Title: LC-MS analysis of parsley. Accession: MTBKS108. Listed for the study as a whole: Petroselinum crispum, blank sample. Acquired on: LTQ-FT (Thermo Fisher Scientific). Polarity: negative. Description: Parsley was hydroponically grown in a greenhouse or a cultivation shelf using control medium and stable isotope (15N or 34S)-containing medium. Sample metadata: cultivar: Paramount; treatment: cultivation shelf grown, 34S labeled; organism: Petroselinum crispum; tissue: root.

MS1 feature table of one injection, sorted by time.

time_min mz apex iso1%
55.26 714.271 4.9e4 27
55.30 609.266 2.6e4 32
55.30 1057.524 1.7e4 65
55.30 502.192 1.7e4 30
55.30 710.288 1.7e4 39
55.30 397.134 1.4e4 16
55.34 829.219 1.5e4 33
55.43 905.325 1.3e4 -
55.56 1087.534 1.9e4 74
55.60 708.272 2.1e4 37
55.60 669.219 1.7e4 40
55.68 553.169 1.7e4 40
55.68 797.194 1.4e4 41
55.68 843.199 1.3e4 34
55.77 1107.347 1.3e4 47
55.85 664.282 2.2e4 28
55.89 665.119 6.7e4 27
55.89 829.219 6.0e4 35
55.98 687.234 1.9e4 32
56.02 777.261 1.4e4 34
56.06 798.286 1.6e4 47
56.06 584.245 1.5e4 29
56.10 641.245 1.4e4 30
56.14 729.259 1.9e4 36
56.14 615.172 1.4e4 33
56.14 790.287 1.3e4 36
56.18 1088.037 2.6e4 31
56.35 651.156 3.7e4 37
56.35 740.250 2.4e4 -
56.39 1067.357 2.5e4 61
56.48 555.114 3.6e4 27
56.52 772.276 6.6e4 -
56.76 955.992 4.6e4 20
56.80 758.261 7.0e4 31
56.80 771.250 6.2e4 36
56.87 782.261 2.0e4 33
57.08 181.071 1.8e4 9
57.12 742.266 3.3e4 30
57.20 643.260 1.4e4 34
57.24 565.171 3.2e4 31
57.33 773.280 2.1e4 -
57.50 533.077 1.4e4 25
57.54 883.193 1.7e4 37
57.54 650.291 1.2e4 29
57.62 181.072 1.5e4 10
57.69 854.201 1.4e4 39
57.73 566.234 4.5e4 23
57.77 696.261 1.9e4 39
57.89 349.093 1.7e4 16
58.01 598.260 1.3e4 26
58.05 925.480 4.0e4 54
58.05 742.313 2.3e4 41
58.05 557.130 1.4e4 35
58.09 738.254 2.7e4 32
58.18 582.229 2.7e4 34
58.22 830.292 1.2e4 44
58.30 417.175 1.3e4 25
58.30 1100.367 1.2e4 50
58.38 602.255 2.3e4 30
58.38 624.240 2.0e4 32
58.42 857.251 2.9e4 49
58.42 664.307 1.9e4 29
58.53 741.264 5.2e4 32
58.53 596.245 1.7e4 25
58.57 559.277 1.2e4 30
58.66 798.285 4.3e4 30
58.74 784.286 2.7e4 32
58.74 643.260 2.1e4 32
58.74 181.071 1.7e4 -
58.78 741.253 2.3e4 22
58.86 724.303 1.9e4 29
58.95 483.134 1.4e4 20
58.99 447.252 1.9e4 -
58.99 755.385 1.8e4 49
59.15 742.314 2.1e4 32
59.23 764.317 5.9e4 33
59.23 566.234 4.5e4 25
59.23 552.219 3.7e4 27
59.32 624.240 2.0e4 34
59.40 598.260 4.5e4 26
59.44 181.072 1.7e4 -
59.65 550.239 5.5e4 30
59.65 830.291 1.2e4 43
59.70 585.229 2.9e4 26
59.74 628.271 1.3e4 28
59.87 726.271 1.3e4 28
59.91 925.480 5.1e4 55
59.95 782.291 2.0e4 32
59.99 743.260 2.5e4 42
59.99 614.255 1.9e4 34
60.12 559.276 1.4e4 22
60.24 798.285 1.5e4 30
60.24 181.072 1.3e4 -
60.28 316.192 2.8e4 19
60.28 767.297 1.9e4 34
60.32 566.234 5.8e4 28
60.32 497.214 2.5e4 25
60.44 433.234 1.2e4 23
60.48 830.292 1.8e4 43
60.61 971.486 3.6e4 59
60.61 596.245 2.3e4 28
60.70 1032.314 5.8e4 46
60.70 515.653 1.3e4 -
60.74 772.276 2.7e4 35
60.78 798.265 7.5e4 34
60.82 784.286 6.1e4 36
60.82 788.307 5.2e4 35
60.87 626.255 2.5e4 -
61.04 798.285 1.4e4 38
61.12 564.218 1.8e4 29
61.25 596.245 2.8e4 31
61.25 645.276 1.6e4 32
61.38 798.266 3.5e4 37
61.46 681.261 1.3e4 34
61.51 727.265 3.5e4 -
61.54 793.437 3.0e4 54
61.54 839.443 2.2e4 40
61.54 697.286 2.1e4 41
61.54 743.259 1.6e4 36
61.66 636.260 2.3e4 39
61.70 486.197 1.5e4 27
61.78 782.291 1.5e4 44
61.90 329.233 5.9e4 16
61.90 626.255 2.0e4 39
62.06 798.287 6.0e4 35
62.06 640.271 2.4e4 31
62.06 181.072 1.7e4 9
62.13 1367.531 3.6e4 66
62.13 690.905 2.5e4 -
62.13 1155.461 1.6e4 -
62.13 368.491 1.4e4 -
62.13 1207.515 1.3e4 -
62.17 1134.529 2.8e4 -
62.17 519.590 1.9e4 57
62.17 1133.553 1.6e4 58
62.17 1250.505 1.5e4 144
62.17 325.145 1.4e4 -
62.17 345.466 1.3e4 -
62.21 614.746 5.7e4 -
62.21 612.650 4.9e4 -
62.21 1120.625 4.7e4 -
62.21 563.839 4.4e4 -
62.21 1127.654 4.1e4 -
62.21 1129.488 4.1e4 70
62.21 1124.128 4.1e4 -
62.21 306.077 4.1e4 -
62.21 566.215 3.8e4 44
62.21 113.249 3.8e4 -
62.21 748.649 3.7e4 -
62.21 1122.374 3.6e4 -
62.21 846.082 3.1e4 80
62.21 615.799 2.8e4 -
62.21 1125.889 2.7e4 -
62.21 480.493 2.6e4 -
62.21 560.761 2.6e4 -
62.21 481.136 2.6e4 -
62.21 517.347 2.5e4 -
62.21 552.733 2.4e4 -
62.21 839.169 2.3e4 -
62.21 751.780 2.0e4 -
62.21 519.966 2.0e4 -
62.21 568.620 2.0e4 -
62.21 518.342 1.8e4 -
62.21 611.608 1.8e4 -
62.21 840.149 1.7e4 -
62.21 750.995 1.6e4 -
62.21 562.516 1.6e4 -
62.21 566.287 1.6e4 -
62.21 1118.881 1.4e4 -
62.21 368.497 1.4e4 -
62.21 515.862 1.4e4 -
62.21 1129.425 1.4e4 -
62.21 1417.497 1.3e4 -
62.21 425.180 1.3e4 -
62.21 566.086 1.3e4 -
62.24 843.105 6.9e4 -
62.24 517.720 6.7e4 -
62.24 562.956 6.0e4 -
62.24 962.255 5.9e4 -
62.24 964.838 5.9e4 -
62.24 959.687 4.6e4 -
62.24 747.093 4.6e4 -
62.24 561.199 4.6e4 -
62.24 519.215 4.4e4 43
62.24 1134.412 4.3e4 31
62.24 673.225 4.3e4 -
62.24 967.435 4.0e4 -
62.24 560.324 3.8e4 -
62.24 562.076 3.8e4 -
62.24 675.756 3.5e4 -
62.24 677.029 3.2e4 -
62.24 483.076 3.1e4 -
62.24 520.719 3.1e4 -
62.24 1415.108 2.9e4 136
62.24 690.914 2.7e4 -
62.24 520.468 2.6e4 64
62.24 1354.023 2.6e4 -
62.24 610.569 2.5e4 -
62.24 516.975 2.4e4 66
62.24 614.132 2.4e4 -
62.24 482.104 2.4e4 -
62.24 1131.433 2.3e4 -
62.24 841.133 2.3e4 -
62.24 966.134 2.3e4 -
62.24 520.342 2.3e4 -
62.24 517.968 2.2e4 61
62.24 671.967 2.2e4 -
62.24 1348.942 2.1e4 -
62.24 674.488 2.0e4 -
62.24 518.840 2.0e4 -
62.24 561.637 2.0e4 -
62.24 481.781 2.0e4 -
62.24 479.852 1.9e4 -
62.24 518.965 1.9e4 -
62.24 1417.033 1.9e4 124
62.24 567.215 1.9e4 -
62.24 480.707 1.8e4 -
62.24 483.726 1.8e4 -
62.24 450.791 1.7e4 -
62.24 368.487 1.7e4 -
62.24 563.867 1.7e4 -
62.24 960.969 1.7e4 -
62.24 450.508 1.6e4 -
62.24 518.093 1.6e4 -
62.24 518.716 1.6e4 -
62.24 516.233 1.5e4 -
62.24 449.382 1.5e4 -
62.24 449.944 1.5e4 -
62.24 528.208 1.5e4 -
62.24 448.541 1.4e4 -
62.24 516.728 1.4e4 77
62.24 552.721 1.4e4 -
62.24 502.485 1.4e4 -
62.24 345.461 1.4e4 -
62.24 448.261 1.3e4 -
62.24 325.136 1.3e4 -
62.24 670.713 1.2e4 -
62.28 750.212 4.8e4 -
62.28 690.924 3.3e4 -
62.28 614.154 3.2e4 -
62.28 552.743 2.6e4 -
62.28 1343.900 2.4e4 -
62.28 789.627 2.1e4 -
62.28 1133.381 2.1e4 -
62.28 1381.815 1.9e4 -
62.28 566.380 1.7e4 -
62.28 518.591 1.7e4 -
62.28 481.996 1.6e4 -
62.28 613.696 1.5e4 -
62.28 481.566 1.5e4 -
62.28 566.090 1.4e4 -
62.28 1156.465 1.3e4 -
62.28 425.188 1.3e4 -
62.32 272.089 3.6e4 -
62.32 614.144 2.9e4 -
62.32 1242.505 1.9e4 120
62.32 1133.567 1.7e4 54
62.32 226.703 1.7e4 -
62.32 1134.553 1.3e4 -
62.35 782.293 3.2e4 41
62.35 1351.537 2.3e4 92
62.35 1171.429 1.9e4 -
62.35 1186.389 1.9e4 -
62.38 1187.396 3.6e4 56
62.38 564.220 2.5e4 25
62.38 588.216 2.0e4 -
62.38 181.072 1.8e4 -
62.53 727.265 3.3e4 36
62.61 684.170 1.3e4 22
62.65 743.260 2.2e4 32
62.69 608.245 2.3e4 30
62.73 580.250 1.3e4 26
62.77 654.286 2.7e4 36
62.81 611.282 3.0e4 35
62.94 798.265 5.7e4 38
63.07 628.271 3.3e4 25
63.07 598.260 2.3e4 26
63.19 782.290 5.5e4 39
63.31 403.224 3.5e4 24
63.31 578.234 1.5e4 30
63.35 801.266 1.3e4 44
63.39 610.260 2.6e4 30
63.48 743.259 6.1e4 36
63.52 528.207 1.6e4 -
63.52 756.282 1.3e4 38
63.52 181.072 1.3e4 -
63.56 725.269 1.9e4 35
63.60 809.433 2.3e4 41
63.60 818.292 1.7e4 -
63.64 582.265 1.7e4 34
63.64 607.251 1.6e4 31
63.69 724.255 2.6e4 -
63.77 564.238 1.8e4 23
63.77 628.271 1.7e4 31
64.20 657.197 1.7e4 39
64.29 624.276 7.4e4 27
64.33 575.225 2.8e4 30
64.37 597.248 2.9e4 14
64.41 782.291 3.1e4 41
64.41 181.071 1.8e4 -
64.58 608.245 2.4e4 31
64.58 725.269 1.8e4 35
64.70 380.170 6.5e4 19
64.70 761.348 5.7e4 36
64.77 991.467 3.4e4 44
64.77 1084.534 2.4e4 86
64.81 1018.485 2.9e4 67
64.81 1089.513 1.7e4 48
64.81 449.230 1.3e4 29
64.85 1023.476 1.2e4 53
65.35 638.255 4.2e4 30
65.35 609.266 1.3e4 35
65.44 727.264 3.4e4 35
65.57 564.218 4.9e4 29
65.65 575.225 2.3e4 31
65.70 566.234 4.9e4 26
65.87 449.229 3.0e4 21
66.00 628.271 1.8e4 23
66.04 670.281 5.4e4 29
66.12 925.480 2.3e4 46
66.12 311.040 1.7e4 -
66.16 748.323 4.4e4 33
66.29 181.071 1.7e4 13
66.29 551.192 1.3e4 34
66.46 638.255 4.0e4 31
66.46 596.245 2.3e4 30
66.63 716.338 1.4e4 31
66.72 566.234 7.6e4 -
66.72 475.318 1.8e4 33
66.76 779.422 1.7e4 50
66.76 181.072 1.6e4 -
66.85 567.237 2.0e4 -
66.94 689.223 1.3e4 41
66.98 536.223 3.2e4 30
67.07 280.983 2.0e4 -
67.15 607.251 1.3e4 26
67.24 596.245 4.2e4 29
67.28 280.983 2.9e4 8
67.28 344.979 1.7e4 11
67.37 751.303 1.4e4 40
67.49 632.301 3.8e4 29
67.53 738.271 2.3e4 33
67.62 1105.408 6.2e4 66
67.66 1016.319 4.8e4 43
67.70 520.229 5.3e4 26
67.79 621.276 7.4e4 29
67.83 405.239 2.4e4 21
67.96 682.244 3.3e4 30
67.96 181.071 1.7e4 -
67.96 591.219 1.4e4 29
67.96 607.214 1.2e4 30
68.00 611.282 1.4e4 33
68.16 181.072 1.6e4 -
68.21 971.486 4.9e4 50
68.25 661.184 3.5e4 33
68.33 1039.325 2.1e4 61
68.33 181.071 1.6e4 -
68.62 564.218 1.8e4 29
68.71 704.278 3.4e4 30
68.71 401.208 2.0e4 26
68.84 181.072 1.8e4 -
68.88 548.244 1.4e4 24
68.96 689.223 1.5e4 41
69.01 577.240 7.2e4 30
69.22 895.469 2.6e4 53
69.26 620.264 2.3e4 26
69.31 625.207 1.6e4 50
69.31 671.213 1.5e4 33
69.48 481.256 1.4e4 20
69.65 609.266 1.3e4 34
69.73 181.071 1.8e4 -
69.77 654.286 6.1e4 28
69.77 716.338 1.7e4 37
69.86 632.301 5.0e4 35
69.86 727.265 1.3e4 27
69.90 632.282 2.0e4 26
70.02 923.314 4.7e4 48
70.06 1185.546 3.9e4 63
70.10 650.165 1.5e4 -
70.18 345.474 1.5e4 -
70.22 1097.499 5.7e4 62
70.22 964.836 4.6e4 -
70.22 519.215 4.3e4 25
70.22 614.744 4.1e4 -
70.22 562.956 3.8e4 -
70.22 967.430 3.7e4 -
70.22 1155.408 3.6e4 61
70.22 959.690 3.5e4 -
70.22 306.077 3.3e4 -
70.22 220.304 2.9e4 -
70.22 614.168 2.9e4 -
70.22 690.938 2.7e4 -
70.22 560.326 2.6e4 -
70.22 1122.375 2.6e4 -
70.22 563.838 2.5e4 -
70.22 610.572 2.5e4 -
70.22 846.079 2.4e4 -
70.22 675.755 2.3e4 -
70.22 847.075 2.2e4 -
70.22 518.840 2.1e4 -
